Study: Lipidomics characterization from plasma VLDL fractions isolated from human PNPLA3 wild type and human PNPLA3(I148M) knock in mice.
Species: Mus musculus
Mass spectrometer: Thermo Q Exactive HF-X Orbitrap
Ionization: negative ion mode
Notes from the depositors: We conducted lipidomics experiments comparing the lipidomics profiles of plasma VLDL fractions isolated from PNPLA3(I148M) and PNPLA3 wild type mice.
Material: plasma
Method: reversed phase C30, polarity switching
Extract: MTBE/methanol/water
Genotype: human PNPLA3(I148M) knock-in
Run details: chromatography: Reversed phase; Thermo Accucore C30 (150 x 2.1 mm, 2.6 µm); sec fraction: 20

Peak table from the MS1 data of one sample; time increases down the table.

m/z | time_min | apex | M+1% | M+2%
920.9515 | 18.22 | 5.9e4 | - | -
500.4393 | 18.22 | 5.6e4 | - | -
550.9446 | 18.22 | 5.2e4 | - | -
485.1622 | 18.22 | 5.0e4 | - | -
331.1128 | 18.24 | 7.2e4 | - | -
736.5856 | 18.24 | 6.9e4 | - | -
260.9162 | 18.25 | 9.2e4 | - | -
241.0946 | 18.25 | 8.3e4 | - | -
713.6209 | 18.27 | 8.3e4 | - | -
235.9192 | 18.28 | 8.7e4 | - | -
367.9070 | 18.28 | 8.7e4 | - | -
500.9071 | 18.28 | 6.6e4 | - | -
399.9600 | 18.30 | 1.0e5 | - | -
266.9104 | 18.30 | 8.2e4 | - | -
292.0902 | 18.30 | 6.5e4 | - | -
484.9549 | 18.31 | 8.8e4 | - | -
372.1271 | 18.31 | 8.2e4 | - | -
294.1793 | 18.31 | 7.6e4 | - | -
455.4114 | 18.31 | 7.4e4 | - | -
511.4737 | 18.33 | 1.3e5 | - | -
356.9013 | 18.33 | 1.2e5 | - | -
556.5016 | 18.33 | 1.0e5 | - | -
510.4976 | 18.33 | 9.5e4 | - | -
264.9344 | 18.33 | 8.7e4 | - | -
552.9423 | 18.33 | 6.7e4 | - | -
248.7296 | 18.34 | 1.4e5 | - | -
238.9318 | 18.34 | 8.2e4 | - | -
262.1235 | 18.34 | 5.6e4 | - | -
311.0479 | 18.34 | 5.5e4 | - | -
727.6492 | 18.34 | 5.3e4 | - | -
227.0281 | 18.35 | 9.3e4 | - | -
859.6913 | 18.37 | 1.5e5 | 64 | -
315.0821 | 18.38 | 8.7e4 | - | -
385.9393 | 18.38 | 7.1e4 | - | -
554.8740 | 18.40 | 8.0e4 | - | -
253.0893 | 18.40 | 7.9e4 | - | -
496.4828 | 18.41 | 7.8e4 | - | -
239.9028 | 18.41 | 7.0e4 | - | -
346.9973 | 18.43 | 8.9e4 | - | -
313.0465 | 18.43 | 8.7e4 | - | -
743.5952 | 18.43 | 8.2e4 | - | -
325.9559 | 18.43 | 7.1e4 | - | -
236.1054 | 18.43 | 5.8e4 | - | -
550.8803 | 18.44 | 1.1e5 | - | -
372.1269 | 18.44 | 8.2e4 | - | -
247.9836 | 18.44 | 5.9e4 | - | -
207.9308 | 18.46 | 1.1e5 | - | -
306.9194 | 18.46 | 1.0e5 | - | -
427.1562 | 18.46 | 7.3e4 | - | -
455.4117 | 18.46 | 6.5e4 | - | -
212.9105 | 18.47 | 1.5e5 | - | -
656.8855 | 18.47 | 6.7e4 | - | -
241.0948 | 18.47 | 6.4e4 | - | -
1079.8600 | 18.49 | 1.7e5 | 74 | -
991.9031 | 18.49 | 1.2e5 | - | -
701.5851 | 18.49 | 1.1e5 | - | -
1029.8668 | 18.49 | 9.7e4 | - | -
386.1298 | 18.49 | 9.3e4 | - | -
1001.8425 | 18.49 | 8.4e4 | - | -
524.5133 | 18.49 | 7.9e4 | - | -
238.0077 | 18.49 | 7.0e4 | - | -
264.9344 | 18.49 | 6.6e4 | - | -
579.5728 | 18.49 | 6.1e4 | - | -
317.9654 | 18.50 | 1.0e5 | - | -
553.5218 | 18.50 | 6.2e4 | - | -
496.4830 | 18.52 | 8.7e4 | - | -
610.8423 | 18.52 | 6.6e4 | - | -
582.9090 | 18.52 | 6.4e4 | - | -
314.1091 | 18.52 | 6.3e4 | - | -
411.3851 | 18.52 | 6.1e4 | - | -
640.8108 | 18.53 | 7.4e4 | - | -
375.1638 | 18.53 | 7.1e4 | - | -
709.6473 | 18.55 | 9.0e4 | - | -
500.4389 | 18.55 | 7.8e4 | - | -
361.1480 | 18.55 | 6.2e4 | - | -
259.9357 | 18.55 | 5.4e4 | - | -
209.1542 | 18.56 | 9.4e4 | - | -
770.9606 | 18.57 | 1.1e5 | - | -
690.9554 | 18.57 | 1.0e5 | - | -
513.4519 | 18.57 | 9.0e4 | - | -
244.1067 | 18.57 | 6.4e4 | - | -
595.5684 | 18.59 | 8.1e4 | - | -
736.5861 | 18.59 | 7.5e4 | - | -
227.1150 | 18.59 | 4.9e4 | - | -
568.8930 | 18.60 | 8.6e4 | - | -
719.5866 | 18.60 | 8.2e4 | - | -
495.4789 | 18.62 | 2.1e5 | - | -
342.0533 | 18.62 | 6.3e4 | - | -
229.1081 | 18.62 | 5.9e4 | - | -
425.4006 | 18.63 | 8.6e4 | - | -
301.5250 | 18.63 | 7.2e4 | - | -
262.1237 | 18.63 | 6.6e4 | - | -
390.8708 | 18.63 | 5.7e4 | - | -
346.9974 | 18.65 | 7.6e4 | - | -
249.2139 | 18.65 | 7.5e4 | - | -
713.6208 | 18.65 | 5.8e4 | - | -
500.9067 | 18.66 | 7.2e4 | - | -
257.1255 | 18.66 | 6.6e4 | - | -
212.9878 | 18.66 | 5.5e4 | - | -
471.9426 | 18.68 | 6.6e4 | - | -
241.0946 | 18.69 | 6.6e4 | - | -
920.9512 | 18.69 | 6.5e4 | - | -
536.8852 | 18.69 | 6.4e4 | - | -
656.8229 | 18.71 | 1.1e5 | - | -
396.8915 | 18.71 | 1.0e5 | - | -
534.9318 | 18.71 | 8.1e4 | - | -
313.0465 | 18.71 | 7.6e4 | - | -
356.9012 | 18.71 | 7.4e4 | - | -
232.9319 | 18.72 | 1.1e5 | - | -
540.8578 | 18.72 | 9.6e4 | - | -
245.9890 | 18.72 | 7.1e4 | - | -
582.9096 | 18.72 | 6.6e4 | - | -
260.9161 | 18.74 | 8.7e4 | - | -
374.9072 | 18.74 | 7.6e4 | - | -
337.9065 | 18.74 | 7.5e4 | - | -
385.9390 | 18.74 | 6.7e4 | - | -
539.5051 | 18.75 | 1.5e5 | - | -
218.0780 | 18.75 | 8.9e4 | - | -
510.4976 | 18.77 | 9.6e4 | - | -
758.9416 | 18.77 | 7.3e4 | - | -
482.4661 | 18.77 | 6.2e4 | - | -
303.1318 | 18.77 | 5.9e4 | - | -
301.5245 | 18.78 | 7.2e4 | - | -
208.0493 | 18.78 | 5.7e4 | - | -
224.9338 | 18.79 | 1.5e5 | - | -
358.0866 | 18.81 | 8.7e4 | - | -
593.5877 | 18.81 | 8.4e4 | - | -
219.0984 | 18.81 | 7.8e4 | - | -
294.1794 | 18.81 | 7.7e4 | - | -
472.9361 | 18.81 | 7.4e4 | - | -
560.8760 | 18.81 | 5.7e4 | - | -
610.8427 | 18.81 | 5.2e4 | - | -
384.9487 | 18.84 | 1.5e5 | - | -
611.5615 | 18.84 | 8.5e4 | - | -
457.1671 | 18.84 | 7.3e4 | - | -
225.8970 | 18.85 | 9.3e4 | - | -
656.8861 | 18.85 | 7.6e4 | - | -
287.0695 | 18.87 | 1.1e5 | - | -
285.9093 | 18.87 | 9.8e4 | - | -
455.4112 | 18.87 | 8.1e4 | - | -
304.9146 | 18.87 | 7.4e4 | - | -
538.5293 | 18.87 | 6.0e4 | - | -
762.6027 | 18.88 | 1.2e5 | - | -
248.7297 | 18.88 | 1.1e5 | - | -
250.1603 | 18.88 | 1.0e5 | - | -
317.9656 | 18.88 | 1.0e5 | - | -
772.9582 | 18.88 | 9.7e4 | - | -
624.8593 | 18.88 | 8.8e4 | - | -
249.2143 | 18.88 | 8.5e4 | - | -
247.7946 | 18.88 | 7.5e4 | - | -
262.1236 | 18.88 | 6.3e4 | - | -
458.8946 | 18.88 | 5.6e4 | - | -
315.0820 | 18.90 | 8.7e4 | - | -
374.9070 | 18.90 | 7.5e4 | - | -
743.5951 | 18.90 | 6.3e4 | - | -
554.9379 | 18.90 | 6.2e4 | - | -
244.1065 | 18.90 | 6.2e4 | - | -
411.3852 | 18.90 | 5.6e4 | - | -
266.9102 | 18.91 | 9.2e4 | - | -
690.9553 | 18.93 | 1.0e5 | - | -
552.9423 | 18.93 | 7.5e4 | - | -
288.9364 | 18.93 | 5.9e4 | - | -
235.9192 | 18.94 | 8.1e4 | - | -
262.9895 | 18.96 | 8.2e4 | - | -
468.4513 | 18.96 | 5.9e4 | - | -
736.5865 | 18.96 | 5.6e4 | - | -
209.9263 | 18.96 | 5.4e4 | - | -
595.5684 | 18.97 | 8.3e4 | - | -
208.0726 | 18.97 | 8.3e4 | - | -
311.1692 | 18.99 | 1.0e5 | - | -
313.0465 | 18.99 | 9.0e4 | - | -
278.1110 | 18.99 | 8.2e4 | - | -
357.1167 | 18.99 | 8.1e4 | - | -
798.6066 | 19.00 | 9.5e4 | - | -
207.9309 | 19.00 | 8.3e4 | - | -
249.1187 | 19.01 | 9.6e4 | - | -
230.0975 | 19.01 | 8.0e4 | - | -
466.9449 | 19.01 | 5.0e4 | - | -
543.0281 | 19.03 | 6.8e4 | - | -
482.9574 | 19.03 | 5.0e4 | - | -
224.9303 | 19.04 | 1.3e5 | - | -
536.8636 | 19.04 | 9.6e4 | - | -
593.5885 | 19.04 | 9.0e4 | - | -
250.1603 | 19.04 | 7.4e4 | - | -
737.5810 | 19.06 | 8.3e4 | - | -
311.0477 | 19.06 | 7.3e4 | - | -
731.6226 | 19.09 | 1.0e5 | - | -
510.4977 | 19.09 | 9.7e4 | - | -
244.1066 | 19.09 | 6.9e4 | - | -
719.5872 | 19.12 | 8.0e4 | - | -
386.1300 | 19.12 | 7.2e4 | - | -
579.5726 | 19.12 | 6.9e4 | - | -
736.5859 | 19.12 | 6.2e4 | - | -
500.9064 | 19.12 | 6.0e4 | - | -
457.1671 | 19.12 | 5.9e4 | - | -
1012.8752 | 19.12 | 5.8e4 | - | -
371.1687 | 19.13 | 7.1e4 | - | -
439.8894 | 19.13 | 6.9e4 | - | -
472.9356 | 19.13 | 6.4e4 | - | -
273.1205 | 19.15 | 8.3e4 | - | -
241.0947 | 19.15 | 7.8e4 | - | -
1029.8725 | 19.15 | 7.2e4 | - | -
496.4824 | 19.15 | 7.1e4 | - | -
385.9393 | 19.16 | 8.4e4 | - | -
639.5924 | 19.16 | 7.8e4 | - | -
920.9513 | 19.19 | 7.5e4 | - | -
249.0091 | 19.20 | 1.9e5 | - | -
357.1159 | 19.20 | 9.1e4 | - | -
344.0910 | 19.20 | 8.3e4 | - | -
250.9642 | 19.20 | 6.8e4 | - | -
510.8826 | 19.20 | 6.3e4 | - | -
249.0144 | 19.22 | 1.1e5 | - | -
541.4829 | 19.22 | 9.6e4 | - | -
313.0465 | 19.23 | 8.7e4 | - | -
758.9426 | 19.23 | 7.9e4 | - | -
568.5401 | 19.23 | 5.5e4 | - | -
266.9103 | 19.25 | 9.9e4 | - | -
315.0820 | 19.25 | 9.2e4 | - | -
238.9318 | 19.25 | 9.0e4 | - | -
225.8969 | 19.25 | 7.0e4 | - | -
262.9896 | 19.25 | 6.0e4 | - | -
227.0282 | 19.26 | 1.1e5 | - | -
772.9582 | 19.26 | 8.2e4 | - | -
245.9891 | 19.26 | 7.9e4 | - | -
375.1641 | 19.26 | 4.9e4 | - | -
709.6471 | 19.28 | 1.2e5 | - | -
264.9343 | 19.28 | 8.7e4 | - | -
421.9428 | 19.28 | 8.2e4 | - | -
400.1087 | 19.28 | 5.4e4 | - | -
414.1247 | 19.29 | 1.1e5 | - | -
538.9264 | 19.29 | 1.1e5 | - | -
372.1270 | 19.29 | 9.8e4 | - | -
301.5248 | 19.29 | 7.8e4 | - | -
314.1089 | 19.29 | 6.9e4 | - | -
467.9483 | 19.31 | 6.4e4 | - | -
228.9816 | 19.31 | 5.9e4 | - | -
208.0493 | 19.31 | 5.1e4 | - | -
396.8914 | 19.32 | 9.1e4 | - | -
399.9601 | 19.32 | 7.8e4 | - | -
200.9191 | 19.34 | 1.2e5 | - | -
285.9093 | 19.34 | 7.9e4 | - | -
543.0272 | 19.35 | 7.3e4 | - | -
731.6222 | 19.35 | 6.7e4 | - | -
485.4206 | 19.35 | 6.4e4 | - | -
514.8936 | 19.37 | 1.2e5 | - | -
331.1127 | 19.37 | 9.7e4 | - | -
207.9309 | 19.38 | 1.0e5 | - | -
247.9831 | 19.38 | 8.3e4 | - | -
231.0485 | 19.38 | 8.3e4 | - | -
524.5133 | 19.38 | 7.4e4 | - | -
235.9192 | 19.38 | 7.4e4 | - | -
632.8832 | 19.38 | 6.0e4 | - | -
756.9452 | 19.40 | 1.1e5 | - | -
538.5295 | 19.40 | 8.4e4 | - | -
260.9162 | 19.40 | 8.3e4 | - | -
652.8291 | 19.40 | 6.1e4 | - | -
612.5640 | 19.40 | 6.1e4 | - | -
224.9341 | 19.41 | 1.5e5 | - | -
656.8231 | 19.41 | 8.4e4 | - | -
758.9437 | 19.41 | 8.1e4 | - | -
496.4824 | 19.41 | 5.7e4 | - | -
569.5143 | 19.42 | 8.9e4 | - | -
262.1238 | 19.42 | 8.0e4 | - | -
582.9084 | 19.42 | 7.9e4 | - | -
428.9635 | 19.44 | 6.8e4 | - | -
552.5447 | 19.44 | 4.8e4 | - | -
840.9459 | 19.45 | 9.7e4 | - | -
253.0890 | 19.45 | 9.4e4 | - | -
262.9896 | 19.45 | 7.1e4 | - | -
228.9823 | 19.45 | 6.9e4 | - | -
248.9494 | 19.47 | 1.9e5 | - | -
292.0904 | 19.48 | 7.7e4 | - | -
248.8298 | 19.50 | 1.1e5 | - | -
357.1160 | 19.50 | 8.9e4 | - | -
513.4516 | 19.51 | 1.0e5 | - | -
593.5884 | 19.51 | 9.0e4 | - | -
736.5855 | 19.51 | 7.4e4 | - | -
367.9071 | 19.51 | 7.1e4 | - | -
498.7849 | 19.53 | 1.7e5 | - | -
356.9011 | 19.53 | 1.4e5 | - | -
560.8761 | 19.53 | 1.3e5 | - | -
325.1845 | 19.53 | 1.3e5 | - | -
510.4980 | 19.53 | 8.6e4 | - | -
294.9536 | 19.54 | 1.6e5 | - | -
709.6474 | 19.54 | 1.1e5 | - | -
218.0780 | 19.54 | 1.0e5 | - | -
656.8220 | 19.54 | 9.6e4 | - | -
313.0465 | 19.56 | 8.7e4 | - | -
266.9104 | 19.56 | 7.8e4 | - | -
920.9515 | 19.56 | 7.2e4 | - | -
690.9554 | 19.57 | 1.0e5 | - | -
212.9107 | 19.57 | 7.4e4 | - | -
273.1205 | 19.57 | 7.3e4 | - | -
667.6248 | 19.57 | 6.9e4 | - | -
232.9318 | 19.59 | 1.3e5 | - | -
247.7949 | 19.59 | 8.9e4 | - | -
375.1642 | 19.59 | 7.4e4 | - | -
612.5644 | 19.59 | 7.2e4 | - | -
213.0991 | 19.59 | 6.4e4 | - | -
264.9343 | 19.60 | 8.2e4 | - | -
552.9418 | 19.60 | 6.4e4 | - | -
245.9890 | 19.61 | 9.0e4 | - | -
374.9071 | 19.63 | 8.5e4 | - | -
514.8934 | 19.63 | 7.0e4 | - | -
1011.8717 | 19.63 | 5.5e4 | - | -
467.9480 | 19.64 | 1.1e5 | - | -
541.4831 | 19.64 | 8.5e4 | - | -
371.1685 | 19.64 | 7.5e4 | - | -
567.5365 | 19.66 | 1.4e5 | - | -
485.4204 | 19.66 | 1.2e5 | - | -
235.9192 | 19.66 | 9.2e4 | - | -
225.8969 | 19.67 | 7.8e4 | - | -
455.4112 | 19.69 | 7.4e4 | - | -
920.9512 | 19.69 | 6.1e4 | - | -
442.8948 | 19.69 | 4.9e4 | - | -
357.1156 | 19.70 | 1.0e5 | - | -
536.8639 | 19.70 | 7.6e4 | - | -
249.0095 | 19.72 | 1.6e5 | - | -
762.6023 | 19.72 | 1.5e5 | - | -
224.9345 | 19.73 | 1.6e5 | - | -
250.9643 | 19.73 | 9.9e4 | - | -
510.4982 | 19.73 | 7.6e4 | - | -
249.1179 | 19.76 | 1.1e5 | - | -
325.0340 | 19.76 | 9.0e4 | - | -
411.3849 | 19.76 | 7.1e4 | - | -
331.1128 | 19.78 | 8.8e4 | - | -
736.5865 | 19.78 | 7.3e4 | - | -
427.1562 | 19.78 | 7.1e4 | - | -
262.9895 | 19.78 | 7.0e4 | - | -
484.9551 | 19.79 | 8.2e4 | - | -
346.9974 | 19.79 | 7.3e4 | - | -
230.0975 | 19.80 | 1.0e5 | - | -
514.8939 | 19.80 | 8.4e4 | - | -
656.8225 | 19.80 | 8.2e4 | - | -
315.1423 | 19.80 | 6.4e4 | - | -
582.8817 | 19.80 | 6.3e4 | - | -
262.1237 | 19.82 | 8.4e4 | - | -
640.5958 | 19.83 | 8.2e4 | - | -
285.9094 | 19.83 | 7.6e4 | - | -
344.0908 | 19.83 | 6.4e4 | - | -
209.9264 | 19.83 | 5.3e4 | - | -
539.5048 | 19.85 | 1.0e5 | - | -
758.9429 | 19.85 | 6.7e4 | - | -
372.1270 | 19.86 | 9.0e4 | - | -
524.5135 | 19.86 | 8.6e4 | - | -
248.8258 | 19.86 | 8.0e4 | - | -
342.0532 | 19.86 | 8.0e4 | - | -
314.1089 | 19.88 | 9.8e4 | - | -
386.1301 | 19.88 | 9.4e4 | - | -
568.8925 | 19.88 | 8.7e4 | - | -
375.1639 | 19.88 | 6.7e4 | - | -
536.9292 | 19.89 | 1.1e5 | - | -
244.1067 | 19.91 | 8.4e4 | - | -
278.1109 | 19.92 | 1.1e5 | - | -
604.8513 | 19.92 | 1.0e5 | - | -
455.4109 | 19.92 | 6.2e4 | - | -
212.9877 | 19.94 | 7.1e4 | - | -
798.6072 | 19.95 | 8.7e4 | - | -
411.3850 | 19.95 | 8.2e4 | - | -
264.0951 | 19.95 | 7.3e4 | - | -
301.5249 | 19.95 | 6.7e4 | - | -
457.1670 | 19.95 | 6.7e4 | - | -
307.1092 | 19.95 | 6.2e4 | - | -
536.8639 | 19.97 | 1.1e5 | - | -
538.5294 | 19.97 | 1.0e5 | - | -
367.9070 | 19.97 | 7.9e4 | - | -
472.9361 | 19.97 | 6.8e4 | - | -
229.1076 | 19.97 | 6.0e4 | - | -
421.9429 | 19.97 | 5.6e4 | - | -
243.0603 | 19.98 | 1.4e5 | - | -
249.2140 | 19.98 | 1.1e5 | - | -
552.5446 | 19.98 | 9.5e4 | - | -
399.9601 | 19.98 | 8.3e4 | - | -
247.7944 | 19.98 | 8.0e4 | - | -
466.9451 | 19.98 | 6.6e4 | - | -
248.7295 | 19.99 | 1.4e5 | - | -
203.0205 | 19.99 | 8.8e4 | - | -
427.1064 | 19.99 | 7.7e4 | - | -
207.9309 | 19.99 | 7.4e4 | - | -
385.1347 | 19.99 | 7.0e4 | - | -
273.1205 | 20.01 | 9.6e4 | - | -
241.0946 | 20.01 | 9.0e4 | - | -
467.9481 | 20.01 | 8.7e4 | - | -
236.1056 | 20.01 | 7.5e4 | - | -
492.8563 | 20.01 | 5.6e4 | - | -
229.9375 | 20.01 | 5.3e4 | - | -
384.0836 | 20.02 | 1.2e5 | - | -
362.9415 | 20.02 | 8.7e4 | - | -
852.9638 | 20.02 | 8.3e4 | - | -
245.9889 | 20.02 | 8.2e4 | - | -
719.5868 | 20.02 | 8.0e4 | - | -
621.6196 | 20.02 | 6.3e4 | - | -
204.9702 | 20.02 | 5.3e4 | - | -
758.9420 | 20.04 | 8.8e4 | - | -
537.5259 | 20.05 | 2.0e5 | - | -
202.9178 | 20.07 | 1.5e5 | - | -
396.8915 | 20.07 | 7.8e4 | - | -
231.0485 | 20.07 | 7.1e4 | - | -
238.0078 | 20.07 | 5.9e4 | - | -
292.0903 | 20.08 | 9.1e4 | - | -
